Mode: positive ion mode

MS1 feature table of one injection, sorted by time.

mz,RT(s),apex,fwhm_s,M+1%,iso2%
153.128,783,1.2e1,4,-,-
174.955,783,6.1e0,8,-,-
634.453,785,1.1e1,8,-,-
101.102,785,8.6e0,11,-,-
248.864,786,9.1e0,12,-,-
108.907,786,8.9e0,28,-,-
140.951,787,2.3e1,6,-,-
252.857,787,1.6e1,9,-,-
124.962,787,1.2e1,19,-,-
171.150,787,7.1e0,17,-,-
223.988,788,1.8e1,22,-,-
112.517,789,2.3e1,11,-,-
102.089,789,1.0e1,11,-,-
313.901,790,1.5e1,14,-,-
112.964,791,1.5e1,18,-,-
149.026,791,1.2e1,12,-,-
100.467,792,1.5e1,5,-,-
283.269,792,1.2e1,8,-,-
281.055,793,1.4e1,7,-,-
181.928,793,1.4e1,16,-,-
144.986,794,1.6e1,7,-,-
184.925,794,1.2e1,10,-,-
288.892,794,6.1e0,9,-,-
110.016,795,1.0e1,6,-,-
102.966,795,6.4e0,9,-,-
223.988,796,2.2e1,11,-,-
702.546,796,1.5e1,13,-,-
135.973,797,2.3e1,5,-,-
125.963,797,9.1e0,14,-,-
242.881,797,9.1e0,8,-,-
391.283,798,1.9e1,15,-,-
244.885,798,1.6e1,28,-,-
103.962,799,1.6e1,17,-,-
615.481,799,6.1e0,8,-,-
282.278,800,1.8e1,7,-,-
100.460,800,1.3e1,8,-,-
108.960,800,8.1e0,6,-,-
116.968,801,1.5e1,8,-,-
746.558,801,1.4e1,14,-,-
179.071,801,9.1e0,5,-,-
498.402,801,4.1e0,10,-,-
297.083,802,1.3e1,8,-,-
254.856,802,8.1e0,18,-,-
295.888,803,1.0e1,5,-,-
790.599,804,1.6e1,17,-,-
149.023,804,1.4e1,10,-,-
149.935,804,1.3e1,6,-,-
153.960,804,9.7e0,10,-,-
410.345,804,8.1e0,9,-,-
291.888,805,2.0e1,30,-,-
140.950,805,1.6e1,7,-,-
119.956,806,1.8e1,5,-,-
247.878,806,1.3e1,12,-,-
659.510,806,1.0e1,9,-,-
118.959,806,8.8e0,18,-,-
100.175,806,4.9e0,8,-,-
154.967,808,2.3e1,21,-,-
834.599,808,1.2e1,8,-,-
313.905,809,1.6e1,28,-,-
615.501,809,4.1e0,6,-,-
103.959,810,1.2e1,35,-,-
256.915,810,9.1e0,8,-,-
389.818,810,4.1e0,8,-,-
570.448,811,2.1e1,9,-,-
250.862,811,2.0e1,12,-,-
137.966,811,1.9e1,12,-,-
111.117,811,1.5e1,8,-,-
746.556,812,2.5e1,4,-,-
158.961,812,2.1e1,31,-,-
124.962,813,1.1e1,27,-,-
172.984,813,6.1e0,5,-,-
187.928,814,1.6e1,13,-,-
526.421,814,1.5e1,7,-,-
161.971,814,8.1e0,6,-,-
572.441,815,1.2e1,7,-,-
389.818,815,4.1e0,8,-,-
487.300,816,1.2e1,7,-,-
295.890,816,1.1e1,14,-,-
242.882,816,9.1e0,11,-,-
118.965,816,8.1e0,16,-,-
100.960,817,2.2e1,6,-,-
252.862,817,1.6e1,17,-,-
282.273,818,2.2e1,9,-,-
482.404,818,1.3e1,19,-,-
181.931,818,1.0e1,7,-,-
484.391,819,1.4e1,13,-,-
171.148,820,1.2e1,5,-,-
221.086,820,8.1e0,11,-,-
716.562,821,1.1e1,9,-,-
128.030,821,1.0e1,15,-,-
185.921,821,8.5e0,8,-,-
149.021,822,1.5e1,15,-,-
102.007,822,1.3e1,8,-,-
834.622,823,2.5e1,14,-,-
183.961,823,1.8e1,12,-,-
102.092,823,1.1e1,8,-,-
509.398,824,8.1e0,12,-,-
223.987,825,2.7e1,59,-,-
100.958,825,2.7e1,25,-,-
834.607,825,2.2e1,7,-,-
110.018,825,1.0e1,6,-,-
628.486,825,9.1e0,9,-,-
149.932,826,2.4e1,28,-,-
114.962,826,1.6e1,32,-,-
252.858,826,1.5e1,8,-,-
528.406,826,1.0e1,9,-,-
729.540,827,1.1e1,9,-,-
512.409,829,2.0e1,7,-,-
100.148,830,1.0e1,11,-,-
747.550,831,2.7e1,10,-,-
280.263,831,2.1e1,4,-,-
391.282,831,1.7e1,24,-,-
156.989,831,1.4e1,11,-,-
510.427,831,1.2e1,7,-,-
540.448,831,1.0e1,6,-,-
102.097,831,8.8e0,5,-,-
528.414,831,8.1e0,12,-,-
100.391,831,8.0e0,10,-,-
114.075,831,6.3e0,12,-,-
716.550,832,2.2e1,6,-,-
468.395,832,1.7e1,10,-,-
297.082,832,1.5e1,5,-,-
774.585,832,7.1e0,8,-,-
151.075,832,4.6e0,10,-,-
113.014,833,1.6e1,15,-,-
760.564,833,1.2e1,13,-,-
161.973,833,9.1e0,4,-,-
149.025,834,1.1e1,9,-,-
171.145,834,1.1e1,14,-,-
124.968,834,6.1e0,5,-,-
183.962,835,2.2e1,10,-,-
340.355,835,1.4e1,6,-,-
102.010,835,1.2e1,20,-,-
365.808,835,6.1e0,8,-,-
641.482,836,1.9e1,16,-,-
685.498,836,1.4e1,9,-,-
394.347,836,1.0e1,16,-,-
282.217,836,9.1e0,10,-,-
673.521,836,9.1e0,10,-,-
718.563,836,7.4e0,7,-,-
664.459,836,6.1e0,8,-,-
380.327,836,4.3e0,5,-,-
137.967,838,1.9e1,13,-,-
293.882,838,1.3e1,16,-,-
730.559,838,1.0e1,8,-,-
187.919,838,1.0e1,10,-,-
106.904,839,7.8e0,6,-,-
389.809,839,6.1e0,7,-,-
100.804,839,3.1e0,9,-,-
527.438,840,1.6e1,16,-,-
181.925,840,1.0e1,20,-,-
116.974,840,6.1e0,5,-,-
575.403,841,7.1e0,5,-,-
553.425,842,2.1e1,16,-,-
509.407,842,1.9e1,9,-,-
834.623,842,1.9e1,8,-,-
655.274,842,1.5e1,11,-,-
246.886,842,1.0e1,7,-,-
338.335,842,9.5e0,13,-,-
172.981,842,8.5e0,6,-,-
149.020,843,1.3e1,13,-,-
598.480,843,1.2e1,14,-,-
313.914,843,1.1e1,17,-,-
267.268,843,9.8e0,5,-,-
223.991,844,2.7e1,10,-,-
137.963,844,1.4e1,7,-,-
179.072,844,7.1e0,7,-,-
159.969,844,6.1e0,9,-,-
391.291,845,2.0e1,14,-,-
282.280,845,9.1e0,12,-,-
550.431,845,8.1e0,7,-,-
102.125,845,6.1e0,8,-,-
495.167,846,2.7e1,8,-,-
540.444,846,1.9e1,9,-,-
448.112,846,1.8e1,4,-,-
119.955,846,1.5e1,13,-,-
167.053,846,1.2e1,8,-,-
281.048,847,1.7e1,10,-,-
352.326,847,1.4e1,7,-,-
133.932,847,9.1e0,16,-,-
111.522,848,1.6e1,11,-,-
244.883,848,1.6e1,9,-,-
102.095,848,8.9e0,9,-,-
144.984,848,8.1e0,13,-,-
438.377,849,2.7e1,10,-,-
408.358,849,1.6e1,10,-,-
118.962,849,6.1e0,7,-,-
554.460,850,1.7e1,6,-,-
177.053,850,1.1e1,6,-,-
716.555,851,1.6e1,7,-,-
377.321,851,1.5e1,10,-,-
103.959,851,1.4e1,27,-,-
628.488,851,1.3e1,15,-,-
663.451,851,6.1e0,10,-,-
661.229,852,1.8e1,11,-,-
153.125,852,1.5e1,22,-,-
512.408,852,5.1e0,6,-,-
147.932,853,1.8e1,8,-,-
108.908,853,8.1e0,8,-,-
291.893,854,2.0e1,20,-,-
597.449,854,1.9e1,8,-,-
715.194,854,1.2e1,7,-,-
101.365,854,1.0e1,11,-,-
119.959,855,1.8e1,11,-,-
584.465,855,1.3e1,7,-,-
135.972,855,1.3e1,9,-,-
179.070,855,1.2e1,7,-,-
295.891,855,1.2e1,7,-,-
584.473,856,1.7e1,12,-,-
114.957,856,1.3e1,18,-,-
102.092,856,1.2e1,13,-,-
615.482,857,2.5e1,23,-,-
248.867,857,8.2e0,8,-,-
133.931,857,8.1e0,5,-,-
109.512,857,7.1e0,17,-,-
378.343,858,8.0e0,5,-,-
137.964,859,1.8e1,31,-,-
158.962,859,1.5e1,10,-,-
171.147,859,1.0e1,12,-,-
598.473,860,1.1e1,11,-,-
112.965,861,1.1e1,15,-,-
100.958,862,2.3e1,7,-,-
293.884,862,1.2e1,12,-,-
747.566,862,6.3e0,18,-,-
496.405,863,2.0e1,10,-,-
106.518,863,7.1e0,13,-,-
177.051,863,5.1e0,10,-,-
438.377,864,2.5e1,13,-,-
112.516,864,1.3e1,10,-,-
179.067,864,1.1e1,14,-,-
124.965,864,6.1e0,11,-,-
244.887,865,1.7e1,15,-,-
378.337,865,1.0e1,8,-,-
572.450,865,8.1e0,10,-,-
110.017,865,6.1e0,9,-,-
730.571,866,1.3e1,14,-,-
135.971,867,1.1e1,11,-,-
424.355,867,1.0e1,9,-,-
252.857,867,1.0e1,5,-,-
284.909,868,2.6e1,6,-,-
394.340,868,1.3e1,12,-,-
111.519,869,2.5e1,5,-,-
142.991,869,2.1e1,29,-,-
250.869,869,1.8e1,6,-,-
128.034,869,1.0e1,9,-,-
124.965,869,6.1e0,11,-,-
659.510,870,2.2e1,18,-,-
392.280,870,1.5e1,6,-,-
149.024,870,1.4e1,19,-,-
102.504,870,1.4e1,18,-,-
113.015,871,2.0e1,9,-,-
283.263,871,1.5e1,15,-,-
313.896,871,1.1e1,11,-,-
761.586,871,8.1e0,8,-,-
281.055,872,2.3e1,7,-,-
458.416,872,1.8e1,17,-,-
527.427,874,1.3e1,17,-,-
108.908,875,9.1e0,5,-,-
717.562,875,5.1e0,9,-,-
338.338,876,2.0e1,10,-,-
509.405,876,1.4e1,9,-,-
247.882,877,1.4e1,5,-,-
554.444,877,1.3e1,5,-,-
510.433,877,1.0e1,16,-,-
185.988,877,8.1e0,5,-,-
112.519,878,1.4e1,13,-,-
440.360,878,1.3e1,7,-,-
187.924,878,1.1e1,6,-,-
172.986,878,9.1e0,11,-,-
540.445,880,1.1e1,13,-,-
170.091,880,9.1e0,10,-,-
637.309,881,2.2e1,5,-,-
291.884,881,1.7e1,19,-,-
927.245,881,1.0e1,13,-,-
412.192,881,9.1e0,9,-,-
284.909,882,2.0e1,10,-,-
297.083,882,1.6e1,6,-,-
103.963,882,1.2e1,8,-,-
106.905,882,8.8e0,11,-,-
128.027,883,1.2e1,9,-,-
102.505,883,1.0e1,11,-,-
250.862,885,1.2e1,11,-,-
377.317,885,1.0e1,14,-,-
391.278,886,2.4e1,19,-,-
223.987,887,2.6e1,34,-,-
672.512,889,1.4e1,8,-,-
100.323,889,6.1e0,7,-,-
658.513,890,2.7e1,5,-,-
111.519,890,1.7e1,7,-,-
183.963,890,1.4e1,16,-,-
927.262,890,1.3e1,14,-,-
112.966,890,1.2e1,12,-,-
730.553,890,9.1e0,4,-,-
747.564,890,6.1e0,6,-,-
113.015,891,1.9e1,5,-,-
659.502,891,1.1e1,8,-,-
109.513,891,9.1e0,17,-,-
572.444,892,1.1e1,10,-,-
281.052,892,1.1e1,9,-,-
102.126,892,8.1e0,10,-,-
338.346,893,1.8e1,5,-,-
102.090,893,1.6e1,4,-,-
199.180,893,1.1e1,9,-,-
702.538,894,2.1e1,13,-,-
187.924,894,1.1e1,8,-,-
108.905,895,1.2e1,27,-,-
715.193,895,1.1e1,15,-,-
170.097,895,1.0e1,5,-,-
571.461,896,1.7e1,6,-,-
186.979,897,2.6e1,13,-,-
391.279,897,2.3e1,10,-,-
951.428,897,6.1e0,8,-,-
135.929,897,5.1e0,4,-,-
281.046,898,8.1e0,9,-,-
100.371,898,6.1e0,15,-,-
100.146,899,9.5e0,6,-,-
171.150,900,1.4e1,9,-,-
554.467,900,1.0e1,8,-,-
528.406,901,1.6e1,5,-,-
392.292,901,1.0e1,10,-,-
483.396,901,8.1e0,9,-,-
102.009,902,1.3e1,8,-,-
256.268,902,1.3e1,8,-,-
402.815,902,1.0e1,9,-,-
246.873,902,1.0e1,5,-,-
118.963,903,1.0e1,13,-,-
300.891,904,7.1e0,7,-,-
286.905,905,2.0e1,7,-,-
352.320,905,1.3e1,10,-,-
584.478,905,1.0e1,11,-,-
716.558,905,8.1e0,5,-,-
153.126,906,1.6e1,8,-,-
100.116,906,1.4e1,7,-,-
102.507,907,2.3e1,42,-,-
102.127,907,1.4e1,9,-,-
124.965,907,1.3e1,11,-,-
102.967,907,6.4e0,7,-,-
141.984,908,2.7e1,14,-,-
112.517,908,2.6e1,13,-,-
927.257,908,2.4e1,14,-,-
715.209,908,1.7e1,18,-,-
114.960,908,1.6e1,8,-,-
156.993,908,1.6e1,12,-,-
628.499,908,1.4e1,11,-,-
103.958,909,2.3e1,28,-,-
247.876,910,1.6e1,17,-,-
116.968,910,1.0e1,9,-,-
149.023,911,2.3e1,17,-,-
108.516,911,1.9e1,15,-,-
240.888,911,1.3e1,5,-,-
236.166,911,1.1e1,8,-,-
452.409,911,1.0e1,10,-,-
391.283,912,2.7e1,19,-,-
172.985,912,2.1e1,27,-,-
929.234,912,1.3e1,7,-,-
106.907,912,1.1e1,7,-,-
622.468,912,7.1e0,8,-,-
600.454,912,7.1e0,6,-,-
536.162,913,1.9e1,7,-,-
170.097,913,1.9e1,7,-,-
746.576,913,1.3e1,8,-,-
156.990,914,2.2e1,22,-,-
350.312,914,1.1e1,8,-,-
366.315,914,7.9e0,6,-,-
183.960,915,2.1e1,16,-,-
142.991,916,2.5e1,21,-,-
702.539,916,2.2e1,27,-,-
669.293,916,1.6e1,6,50,-
482.829,916,1.4e1,23,-,-
443.324,916,1.3e1,15,-,-
483.405,916,1.2e1,12,-,-
236.169,916,1.2e1,14,-,-
111.971,916,7.1e0,6,-,-
313.900,918,1.7e1,7,-,-
716.196,918,1.6e1,11,-,-
527.436,918,1.6e1,7,-,-
424.367,918,1.3e1,6,-,-
402.821,918,1.2e1,11,-,-
119.959,919,2.1e1,23,-,-
281.054,919,1.1e1,9,-,-
154.969,919,1.1e1,4,-,-
128.031,919,8.1e0,25,-,-
137.965,920,1.5e1,13,-,-
584.462,920,1.4e1,6,-,-
558.172,921,1.8e1,6,-,-
109.513,921,1.1e1,23,-,-
185.925,921,6.1e0,7,-,-
124.963,922,1.1e1,23,-,-
427.375,923,2.2e1,9,-,-
540.436,923,1.7e1,8,-,-
453.785,924,1.4e1,10,-,-
149.022,924,1.3e1,7,-,-
304.895,924,1.2e1,8,-,-
244.882,925,2.7e1,35,-,-
927.249,925,2.6e1,11,-,-
100.287,925,8.1e0,7,-,-
133.935,925,5.1e0,4,-,-
482.409,926,2.6e1,8,-,-
286.908,926,1.3e1,10,-,-
100.956,927,2.5e1,18,-,-
